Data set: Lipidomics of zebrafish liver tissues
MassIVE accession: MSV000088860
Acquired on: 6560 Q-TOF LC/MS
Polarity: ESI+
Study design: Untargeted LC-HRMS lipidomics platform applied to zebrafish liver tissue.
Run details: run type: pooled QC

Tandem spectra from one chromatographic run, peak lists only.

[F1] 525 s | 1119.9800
165.091;545 222.226;33 269.223;103 348.096;38 363.216;59 367.337;46 369.350;24 429.370;150 629.522;50 691.604;22 950.575;36 1075.694;25 1119.964;999

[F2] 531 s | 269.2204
81.069;617 93.068;999 119.086;443 188.158;360 214.170;338 223.095;487

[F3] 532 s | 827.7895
121.102;108 131.084;63 184.073;138 553.509;999 554.511;87 571.471;90 645.493;45

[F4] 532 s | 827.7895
166.165;115 281.172;181 428.304;59 553.510;999 554.511;431 645.482;92 687.631;73 717.391;190 827.781;565

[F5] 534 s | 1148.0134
165.091;999 429.375;134 719.637;55 1147.996;210

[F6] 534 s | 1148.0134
97.102;28 109.100;26 165.091;588 166.096;43 429.372;64 719.630;49 1148.000;999

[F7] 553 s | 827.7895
86.104;182 99.118;140 553.511;999 554.513;327 810.671;60

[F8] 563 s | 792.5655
130.160;297 133.088;111 135.081;135 147.115;109 175.112;171 184.076;166 214.248;82 281.177;79 341.302;93 493.255;126 543.283;68 651.532;999 652.534;530 683.355;61

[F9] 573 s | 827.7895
110.104;149 129.100;83 184.075;46 185.047;45 257.116;112 553.511;999 554.508;49 664.621;81 769.480;81

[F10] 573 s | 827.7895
147.079;130 184.072;216 393.708;103 553.513;999 554.505;102 736.423;80 827.780;836

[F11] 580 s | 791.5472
90.064;136 133.082;66 516.322;116 548.335;139 591.359;139 649.509;49 650.521;210 651.536;999

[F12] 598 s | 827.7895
69.069;113 96.090;60 529.128;127 553.509;999 554.517;214 721.575;76 806.495;81
